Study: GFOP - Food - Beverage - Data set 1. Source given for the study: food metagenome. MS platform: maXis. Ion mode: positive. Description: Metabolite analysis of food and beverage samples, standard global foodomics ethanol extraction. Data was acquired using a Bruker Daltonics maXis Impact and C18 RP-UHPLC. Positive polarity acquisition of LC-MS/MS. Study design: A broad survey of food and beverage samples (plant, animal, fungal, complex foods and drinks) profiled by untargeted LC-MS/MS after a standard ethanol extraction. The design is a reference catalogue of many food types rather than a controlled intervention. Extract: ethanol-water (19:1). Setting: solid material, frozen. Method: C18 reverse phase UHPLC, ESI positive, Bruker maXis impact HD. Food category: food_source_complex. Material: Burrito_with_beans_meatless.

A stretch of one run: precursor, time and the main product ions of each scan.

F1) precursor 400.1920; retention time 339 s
{81.0713, 18} {93.0700, 14} {105.0686, 14} {107.0857, 31} {109.0992, 12} {110.9750, 27} {112.9912, 30} {119.0845, 13} {121.1004, 19} {128.9865, 11}
{130.9998, 12} {135.1159, 19} {143.0027, 14} {146.9948, 10} {147.1152, 15} {149.0133, 18} {158.9975, 11} {161.0118, 19} {161.1321, 12} {170.9967, 14}
{177.0068, 15} {185.0112, 46} {189.0050, 22} {201.0075, 9} {203.0223, 100} {207.0177, 10} {217.0368, 12} {219.0166, 17} {221.0311, 41} {245.0324, 18}
{257.0355, 11} {263.0417, 21} {275.0430, 18} {317.0517, 14} {331.0682, 11} {377.0714, 13}

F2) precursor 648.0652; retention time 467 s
{89.0630, 39} {95.0855, 26} {109.0994, 16} {121.1018, 15} {133.0863, 93} {155.0679, 19} {177.1125, 40} {245.2356, 18} {307.2636, 100} {308.2663, 23}
{309.2823, 33} {310.2910, 17} {349.1841, 18} {481.2722, 24} {525.2874, 53} {526.3017, 19} {569.3202, 30} {628.4728, 18}

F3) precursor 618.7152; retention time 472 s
{89.0607, 4} {125.9925, 2} {133.0866, 2} {267.9420, 2} {269.9348, 2} {287.9497, 3} {289.9459, 5} {290.9292, 3} {291.9381, 4} {307.2678, 4}
{309.2833, 6} {309.9584, 3} {329.9583, 3} {331.9552, 9} {333.9496, 3} {351.9646, 6} {352.9474, 3} {353.9574, 6} {373.9692, 2} {391.9776, 3}
{393.9733, 17} {395.9668, 4} {413.9797, 10} {415.9741, 9} {455.9937, 15} {457.9821, 5} {475.9975, 19} {477.9935, 35} {478.9971, 3} {494.0097, 3}
{525.2960, 3} {540.0104, 100} {541.0131, 9} {558.0215, 35} {559.0233, 3} {569.3214, 3}

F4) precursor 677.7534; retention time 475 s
{89.0628, 11} {133.0882, 61} {144.0739, 7} {151.1034, 5} {177.1148, 22} {239.1556, 5} {283.2644, 25} {307.2635, 17} {309.2812, 100} {310.2857, 19}
{349.1858, 6} {350.1908, 5} {393.2144, 11} {437.2379, 16} {481.2680, 19} {482.2659, 7} {525.2937, 27} {526.2993, 10} {569.3251, 15} {570.3287, 8}
{613.3436, 17} {614.3423, 5} {646.3571, 6} {657.3714, 8} {658.3710, 6}

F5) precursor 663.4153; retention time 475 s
{89.0594, 20} {131.0721, 5} {133.0872, 33} {137.0584, 5} {144.0767, 9} {177.1137, 14} {221.1406, 8} {283.2648, 35} {284.2646, 6} {287.1525, 6}
{305.1613, 8} {307.2653, 8} {309.2813, 100} {310.2841, 36} {331.1834, 5} {349.1905, 7} {393.2056, 6} {437.2406, 15} {437.3370, 6} {438.2436, 6}
{481.2653, 26} {481.3615, 6} {482.2733, 5} {521.3821, 5} {525.2944, 30} {526.3035, 6} {569.3216, 17} {570.3210, 11} {613.3431, 16} {622.0344, 13}
{657.3751, 15}

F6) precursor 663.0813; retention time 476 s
{89.0613, 14} {121.1020, 4} {133.0868, 24} {166.0938, 4} {177.1135, 15} {188.1024, 4} {221.1336, 6} {261.1323, 7} {265.2557, 4} {283.2668, 27}
{284.2720, 7} {305.1615, 4} {309.2807, 100} {310.2858, 21} {349.1879, 7} {375.2043, 4} {393.2136, 6} {437.2432, 10} {481.2643, 19} {481.3587, 5}
{482.2585, 4} {507.2796, 5} {525.2944, 20} {525.3760, 4} {567.3036, 4} {569.3203, 20} {570.3305, 4} {580.3171, 5} {602.3267, 4} {613.3445, 16}
{614.3405, 5} {622.0353, 14} {641.3871, 4} {646.8506, 4} {657.3748, 5}

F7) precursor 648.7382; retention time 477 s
{89.0609, 17} {121.0990, 4} {131.0736, 4} {133.0876, 28} {135.1205, 5} {144.0782, 4} {177.1123, 12} {184.0732, 16} {188.1029, 4} {199.1000, 4}
{239.1513, 4} {283.2617, 23} {287.1515, 5} {309.2812, 100} {310.2848, 24} {311.2889, 4} {331.1767, 4} {349.1773, 5} {393.2152, 11} {437.2415, 16}
{481.2674, 22} {482.2665, 6} {525.2909, 26} {525.3809, 6} {526.2953, 9} {569.3192, 28} {570.3216, 5} {592.3065, 4} {602.3306, 4} {602.8322, 5}
{613.3465, 7} {614.3529, 5}

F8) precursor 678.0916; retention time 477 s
{89.0599, 15} {131.0678, 4} {133.0865, 27} {144.0807, 4} {155.0705, 4} {166.0906, 6} {175.0986, 4} {177.1100, 7} {283.1735, 4} {283.2654, 16}
{284.2695, 4} {305.1676, 4} {307.2661, 6} {309.2821, 100} {310.2831, 21} {349.1857, 6} {393.2119, 10} {419.2340, 4} {437.2369, 12} {481.2655, 19}
{482.2679, 5} {507.2885, 5} {525.2925, 25} {525.3786, 4} {526.2977, 6} {569.3226, 23} {570.3222, 7} {613.3437, 17} {636.0546, 4} {657.3721, 9}
{658.3799, 3} {676.4056, 18}

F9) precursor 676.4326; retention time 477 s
{89.0609, 14} {113.0613, 4} {123.1159, 4} {133.0866, 23} {137.0599, 5} {144.0758, 9} {177.1122, 15} {188.1054, 4} {261.1367, 4} {283.2652, 16}
{284.2644, 4} {305.1535, 5} {307.2639, 8} {308.2650, 3} {309.2816, 100} {310.2847, 25} {349.1877, 4} {393.2112, 8} {419.2286, 5} {437.2428, 15}
{481.2650, 16} {481.3546, 4} {525.2916, 20} {525.3801, 7} {526.2720, 4} {558.2927, 3} {569.3196, 18} {569.4187, 5} {596.3369, 4} {613.3454, 15}
{614.3363, 4} {650.3940, 4} {657.3702, 12} {658.3756, 4} {674.4039, 4}

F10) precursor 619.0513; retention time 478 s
{89.0606, 4} {125.9905, 3} {133.0871, 8} {177.1126, 3} {248.9793, 3} {269.9382, 4} {283.2653, 8} {289.9467, 5} {290.9291, 4} {309.2818, 27}
{310.2864, 5} {329.9587, 3} {331.9532, 9} {333.9541, 4} {349.9673, 3} {351.9635, 8} {352.9466, 3} {353.9555, 5} {371.9732, 3} {393.9716, 21}
{411.9912, 3} {413.9803, 14} {415.9773, 13} {437.2371, 4} {455.9909, 15} {457.9870, 6} {475.9970, 21} {477.9940, 36} {478.9951, 3} {481.2680, 7}
{525.2954, 7} {540.0105, 100} {541.0112, 10} {558.0203, 36} {559.0263, 4} {569.3168, 5}

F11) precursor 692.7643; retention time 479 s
{89.0610, 10} {95.0862, 4} {109.1059, 2} {133.0860, 19} {135.1162, 4} {144.0750, 3} {177.1146, 9} {247.2416, 3} {261.1351, 3} {265.2547, 3}
{283.2668, 6} {287.1530, 3} {307.2668, 3} {309.2812, 100} {310.2856, 26} {349.1867, 5} {393.2089, 3} {437.2412, 11} {481.2655, 16} {482.2640, 3}
{525.2928, 14} {526.2934, 3} {569.3170, 16} {569.4107, 3} {570.3206, 4} {580.3157, 3} {602.3183, 2} {613.3479, 11} {614.3526, 2} {614.4363, 3}
{657.3686, 6} {658.3646, 3} {677.7253, 3}

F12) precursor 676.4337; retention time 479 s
{89.0616, 12} {95.0862, 4} {97.1031, 3} {133.0868, 22} {134.0918, 4} {135.1199, 4} {177.1128, 10} {265.2570, 4} {283.2650, 9} {305.1559, 4}
{307.2649, 3} {309.2812, 100} {310.2836, 20} {349.1876, 6} {393.2169, 4} {437.2397, 6} {438.2413, 3} {481.2669, 9} {507.2834, 3} {525.2980, 14}
{525.3760, 3} {526.2966, 3} {569.3193, 13} {569.4099, 4} {570.3228, 4} {613.3492, 9} {614.3497, 3} {624.3331, 3} {646.3593, 4} {657.3704, 5}

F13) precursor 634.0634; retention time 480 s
{89.0615, 13} {109.1032, 4} {133.0870, 25} {135.1171, 4} {177.1132, 8} {217.1059, 4} {221.1410, 3} {265.2553, 5} {283.2663, 22} {305.1612, 7}
{309.2808, 100} {310.2843, 24} {349.1890, 9} {393.2108, 7} {437.2419, 14} {481.2650, 15} {481.3520, 7} {482.2680, 4} {525.2925, 23} {525.3763, 4}
{526.2883, 7} {558.3000, 5} {569.3233, 21} {570.3196, 5} {580.3221, 4} {602.3245, 5} {613.3419, 9} {614.3504, 4} {624.3383, 6}

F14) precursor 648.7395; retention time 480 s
{87.0457, 5} {89.0595, 10} {113.0577, 3} {133.0865, 24} {149.1329, 3} {155.0719, 4} {177.1128, 8} {184.0741, 53} {247.2434, 4} {261.1294, 4}
{265.2514, 4} {283.2654, 16} {284.2657, 3} {305.1569, 8} {309.2820, 100} {310.2869, 29} {311.2873, 4} {349.1876, 8} {393.2173, 8} {437.2408, 8}
{438.2417, 4} {481.2644, 18} {482.2717, 4} {525.2921, 28} {525.3763, 5} {526.2869, 4} {569.3201, 17} {570.3317, 7} {613.3534, 13} {614.3524, 4}
{624.3370, 4}

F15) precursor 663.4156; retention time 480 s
{87.0467, 3} {89.0618, 12} {133.0864, 19} {135.1190, 5} {144.0805, 3} {177.1131, 10} {243.1285, 2} {261.1322, 3} {265.2553, 7} {283.1793, 2}
{283.2655, 12} {305.1571, 3} {309.2820, 100} {310.2857, 24} {311.2878, 3} {349.1848, 3} {393.2106, 6} {437.2424, 9} {481.2671, 16} {482.2700, 4}
{525.2947, 19} {525.3854, 3} {526.3048, 4} {569.3188, 16} {569.4138, 3} {570.3242, 3} {602.3215, 3} {613.3455, 10} {613.4365, 3} {614.3500, 3}
{657.3702, 8}

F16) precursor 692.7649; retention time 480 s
{87.0458, 3} {89.0613, 10} {95.0892, 3} {111.0456, 2} {121.1025, 3} {131.0692, 3} {133.0862, 17} {134.0898, 2} {177.1129, 9} {243.1250, 3}
{247.2466, 3} {265.2547, 6} {283.2650, 5} {305.1592, 2} {309.2819, 100} {310.2849, 28} {311.2866, 3} {349.1851, 7} {393.2103, 6} {437.2403, 7}
{438.2361, 2} {481.2690, 10} {482.2624, 3} {525.2932, 11} {526.2973, 4} {569.3186, 14} {570.3175, 4} {613.3385, 8} {613.4293, 3} {614.3488, 3}
{624.3542, 2} {657.3754, 8} {657.4616, 3} {658.3757, 3}

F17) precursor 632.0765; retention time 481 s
{89.0613, 14} {95.0869, 3} {97.1031, 3} {111.0433, 3} {121.1037, 3} {133.0850, 25} {135.1182, 4} {137.0616, 3} {155.0697, 3} {166.0899, 4}
{177.1142, 12} {265.2550, 6} {283.2643, 13} {309.2823, 100} {310.2837, 31} {311.2894, 4} {349.1818, 5} {393.2149, 7} {437.2343, 3} {481.2680, 19}
{482.2675, 3} {525.2932, 16} {525.3801, 3} {526.3021, 4} {549.3006, 3} {569.3186, 10} {580.8194, 3} {602.8239, 4} {613.3489, 7} {614.3535, 3}

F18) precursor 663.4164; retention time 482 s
{87.0451, 5} {89.0607, 12} {109.1035, 2} {121.1005, 3} {131.0716, 3} {133.0866, 24} {135.1205, 3} {144.0782, 3} {177.1142, 12} {265.2546, 5}
{283.2667, 7} {305.1576, 8} {309.2818, 100} {310.2853, 25} {331.1754, 3} {349.1829, 5} {375.2068, 2} {393.2160, 9} {437.2426, 8} {481.2654, 14}
{507.2782, 2} {525.2966, 17} {526.2983, 5} {569.3217, 12} {569.4129, 3} {570.3270, 4} {613.3480, 11} {613.4347, 3} {614.3466, 3} {624.3330, 3}
{648.0496, 3} {648.3882, 3} {657.3757, 4}

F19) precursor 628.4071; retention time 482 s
{87.0451, 4} {89.0605, 13} {95.0862, 5} {99.0448, 2} {109.1026, 3} {111.0436, 2} {113.0585, 2} {121.1016, 3} {133.0866, 26} {135.1168, 3}
{137.0620, 3} {155.0717, 4} {166.0927, 3} {177.1139, 9} {221.1417, 3} {247.2448, 3} {261.1313, 2} {265.2540, 4} {277.0983, 2} {283.2677, 3}
{305.1628, 2} {309.2818, 100} {310.2856, 21} {311.2859, 4} {349.1873, 3} {393.2148, 3} {437.2355, 5} {481.2684, 6} {523.2714, 2} {525.2925, 7}
{526.2927, 3} {569.3168, 6} {606.3715, 2} {613.3469, 4} {625.0397, 3} {626.7067, 2}

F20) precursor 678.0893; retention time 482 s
{87.0457, 3} {89.0610, 11} {95.0878, 4} {109.1035, 3} {133.0865, 17} {177.1141, 9} {221.1392, 2} {243.1195, 3} {247.2442, 3} {261.1333, 2}
{265.2547, 6} {305.1604, 3} {309.2817, 100} {310.2845, 21} {311.2908, 3} {331.1792, 2} {349.1916, 5} {393.2156, 6} {437.2400, 8} {438.2425, 2}
{481.2639, 9} {507.2809, 2} {525.2913, 13} {526.2925, 4} {569.3180, 10} {570.3295, 3} {613.3424, 8} {613.4291, 3} {614.3536, 2} {646.3524, 2}
{657.3731, 4}

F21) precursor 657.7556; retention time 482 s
{87.0458, 3} {89.0603, 12} {95.0864, 3} {109.1030, 2} {111.0448, 2} {121.1033, 3} {133.0863, 29} {135.1168, 3} {137.0619, 2} {155.0710, 2}
{177.1136, 16} {265.2565, 5} {283.2635, 4} {309.2823, 100} {310.2848, 16} {311.2877, 3} {349.1846, 3} {419.2319, 2} {437.2408, 4} {459.2833, 4}
{481.2676, 6} {525.2938, 8} {537.9421, 3} {569.3226, 5} {613.3475, 4} {634.0424, 2} {635.3812, 2} {635.7164, 2} {636.0485, 2} {655.3953, 2}
{655.8962, 2} {656.0585, 2}

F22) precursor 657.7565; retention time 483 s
{87.0462, 3} {89.0607, 18} {97.1022, 2} {121.0989, 3} {131.0697, 3} {133.0874, 35} {135.1171, 3} {155.0711, 4} {177.1134, 15} {199.0956, 2}
{221.1405, 3} {265.2557, 4} {266.2600, 3} {305.1625, 2} {309.2816, 100} {310.2838, 25} {311.2899, 3} {349.1818, 2} {375.2057, 2} {393.2116, 4}
{437.2407, 3} {459.2869, 9} {481.2668, 5} {482.2687, 2} {525.2947, 6} {552.6235, 2} {569.3198, 7} {613.3561, 3} {635.3838, 4} {635.7120, 3}

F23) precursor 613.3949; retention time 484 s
{89.0602, 17} {95.0864, 4} {99.0451, 2} {107.0882, 2} {109.1018, 4} {111.0409, 3} {113.0625, 3} {121.1016, 4} {131.0721, 4} {133.0864, 44}
{134.0913, 3} {135.1179, 4} {149.1347, 4} {177.1143, 13} {221.1392, 5} {239.1506, 3} {247.2423, 2} {259.0966, 2} {265.2557, 6} {271.0991, 4}
{283.1763, 2} {283.2654, 3} {309.2817, 100} {310.2864, 20} {311.2868, 5} {327.2021, 2} {349.1876, 2} {371.2303, 3} {393.2097, 2} {415.2577, 12}
{416.2631, 3} {437.2388, 3} {481.2665, 6} {482.2663, 2} {525.2949, 6} {569.3259, 4}

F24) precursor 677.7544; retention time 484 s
{89.0605, 9} {95.0853, 2} {111.0432, 2} {121.1020, 2} {133.0871, 20} {135.1162, 3} {144.0780, 2} {177.1145, 6} {184.0741, 4} {247.2426, 2}
{265.2547, 6} {305.1586, 4} {309.2812, 100} {310.2854, 20} {311.2873, 3} {349.1835, 4} {393.2182, 5} {437.2397, 7} {438.2498, 2} {481.2660, 10}
{525.2926, 10} {526.2958, 3} {569.3190, 8} {570.3277, 3} {613.3397, 6} {657.3661, 3}

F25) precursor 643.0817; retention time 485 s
{87.0448, 2} {89.0612, 13} {109.1024, 3} {121.1023, 3} {133.0857, 19} {137.0599, 2} {175.0977, 2} {177.1133, 10} {181.0867, 2} {221.1392, 2}
{247.2457, 3} {265.2566, 5} {309.2812, 100} {310.2848, 25} {311.2903, 3} {349.1920, 2} {393.2113, 3} {437.2395, 4} {481.2701, 5} {525.2917, 6}
{569.3148, 4} {613.3436, 2}

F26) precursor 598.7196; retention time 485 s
{87.0461, 5} {89.0610, 14} {95.0487, 2} {95.0883, 3} {109.1021, 4} {111.0456, 3} {121.1032, 3} {133.0866, 33} {135.1187, 5} {155.0723, 3}
{177.1132, 14} {199.0965, 2} {247.2396, 3} {265.2567, 6} {266.2600, 3} {283.2664, 2} {287.1464, 3} {309.2823, 100} {310.2857, 22} {311.2895, 3}
{327.2026, 2} {331.1709, 2} {349.1878, 2} {371.2308, 3} {375.2079, 2} {437.2400, 4} {481.2687, 5} {525.2871, 2} {569.3208, 5}

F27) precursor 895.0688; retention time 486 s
{89.0608, 10} {131.0718, 2} {133.0871, 23} {175.0980, 2} {177.1137, 12} {265.2531, 3} {287.1536, 2} {305.1608, 3} {309.2818, 100} {310.2850, 23}
{311.2895, 3} {331.1781, 2} {349.1868, 2} {353.3072, 2} {375.2055, 3} {393.2149, 3} {419.2311, 3} {437.2438, 3} {463.2595, 2} {481.2665, 4}
{525.2958, 5} {569.3209, 3} {613.3477, 3}

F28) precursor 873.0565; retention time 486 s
{89.0609, 7} {133.0869, 20} {177.1141, 10} {221.1406, 2} {265.2554, 3} {287.1517, 2} {305.1593, 3} {309.2819, 100} {310.2857, 21} {311.2881, 2}
{331.1777, 3} {349.1864, 3} {375.2056, 3} {393.2127, 2} {437.2401, 4} {481.2661, 4} {525.2929, 4} {569.3216, 4}

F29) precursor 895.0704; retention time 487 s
{89.0609, 8} {133.0867, 23} {175.0979, 2} {177.1138, 10} {221.1400, 2} {265.2557, 3} {287.1512, 3} {305.1609, 2} {309.2820, 100} {310.2851, 22}
{311.2894, 3} {331.1769, 3} {349.1870, 2} {353.3107, 2} {375.2058, 3} {393.2151, 2} {419.2324, 3} {437.2413, 3} {481.2663, 3} {525.2952, 5}
{569.3221, 4} {613.3509, 2}

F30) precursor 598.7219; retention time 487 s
{87.0454, 3} {89.0606, 15} {93.0705, 2} {95.0858, 3} {109.1040, 4} {111.0434, 3} {113.0611, 3} {121.1018, 5} {133.0868, 22} {135.1198, 4}
{155.0722, 2} {175.0973, 3} {177.1137, 8} {247.2477, 4} {265.2559, 12} {287.1538, 3} {309.2820, 100} {310.2850, 20} {311.2905, 3} {393.2182, 2}
{437.2339, 3} {525.2916, 4}

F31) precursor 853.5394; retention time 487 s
{89.0611, 6} {133.0869, 16} {177.1136, 8} {265.2544, 2} {305.1594, 2} {309.2820, 100} {310.2854, 20} {311.2883, 3} {331.1772, 3} {349.1880, 3}
{375.2054, 2} {393.2127, 3} {419.2311, 2} {437.2411, 3} {481.2668, 4} {525.2950, 4} {569.3201, 3} {850.5127, 9} {851.0166, 9} {851.5173, 5}
{852.0212, 3}

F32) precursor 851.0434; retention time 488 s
{89.0608, 8} {133.0869, 20} {155.0720, 2} {177.1132, 9} {265.2547, 3} {287.1526, 3} {309.2815, 100} {310.2849, 22} {311.2902, 3} {331.1761, 3}
{375.2048, 2} {419.2300, 2} {437.2404, 3} {481.2667, 4} {525.2933, 4} {569.3210, 3}

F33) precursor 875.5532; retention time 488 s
{89.0609, 6} {133.0871, 19} {155.0706, 2} {177.1137, 7} {243.1232, 2} {265.2542, 2} {287.1515, 2} {309.2818, 100} {310.2852, 23} {311.2888, 3}
{349.1859, 2} {393.2130, 3} {437.2396, 3} {481.2673, 4} {525.2930, 5} {569.3216, 3} {613.3464, 2} {613.4345, 2} {872.5258, 9} {873.0312, 10}
{873.5350, 6} {874.0316, 2}

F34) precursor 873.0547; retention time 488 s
{89.0611, 7} {133.0871, 19} {177.1138, 8} {265.2553, 2} {287.1496, 2} {309.2817, 100} {310.2849, 21} {311.2879, 2} {331.1777, 2} {349.1848, 2}
{375.2036, 2} {393.2126, 2} {419.2310, 2} {437.2415, 3} {481.2676, 3} {525.2933, 3} {569.3207, 2}

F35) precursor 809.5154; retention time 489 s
{89.0607, 7} {133.0865, 17} {177.1130, 8} {184.0744, 5} {265.2548, 2} {287.1524, 2} {305.1597, 3} {309.2820, 100} {310.2854, 24} {311.2883, 4}
{331.1789, 2} {375.2060, 2} {393.2140, 2} {419.2301, 2} {437.2411, 3} {481.2654, 4} {525.2940, 5} {569.3200, 2} {806.4865, 10} {806.9879, 11}
{807.4890, 5} {807.9952, 2}

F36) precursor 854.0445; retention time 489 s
{89.0610, 7} {133.0866, 15} {177.1134, 6} {265.2553, 3} {309.2817, 100} {310.2846, 20} {311.2904, 3} {331.1771, 3} {349.1864, 2} {437.2416, 2}
{481.2674, 4} {525.2947, 4} {569.3201, 3} {831.5045, 2} {850.5110, 8} {851.0145, 8} {851.5195, 5} {852.0177, 2}

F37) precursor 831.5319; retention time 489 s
{89.0611, 7} {133.0867, 15} {177.1139, 6} {265.2557, 3} {287.1515, 2} {305.1586, 2} {309.2818, 100} {310.2854, 24} {311.2896, 3} {331.1797, 2}
{349.1841, 2} {393.2131, 2} {419.2310, 2} {437.2404, 3} {481.2691, 4} {525.2924, 4} {569.3195, 2} {828.5001, 9} {829.0047, 9} {829.5029, 6}
{830.0055, 2}

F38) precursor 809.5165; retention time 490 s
{89.0609, 6} {133.0871, 14} {155.0709, 2} {177.1134, 6} {184.0756, 4} {265.2555, 3} {309.2819, 100} {310.2852, 24} {311.2886, 3} {331.1776, 3}
{349.1887, 3} {375.2036, 2} {393.2128, 3} {419.2352, 2} {437.2405, 3} {481.2690, 4} {525.2948, 3} {787.4772, 2} {806.4865, 9} {806.9908, 10}
{807.4897, 4} {807.9950, 3}

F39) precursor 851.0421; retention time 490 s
{89.0609, 5} {133.0867, 18} {177.1137, 7} {265.2553, 3} {287.1519, 3} {309.2819, 100} {310.2852, 23} {311.2876, 3} {331.1786, 2} {375.2058, 3}
{481.2664, 3} {525.2951, 3} {569.3218, 2}

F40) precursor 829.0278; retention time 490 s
{89.0606, 6} {133.0871, 15} {177.1137, 8} {265.2550, 3} {287.1517, 2} {309.2821, 100} {310.2859, 21} {311.2871, 3} {331.1787, 2} {349.1855, 2}
{375.2054, 3} {393.2140, 2} {437.2406, 2} {481.2656, 3} {525.2923, 3}
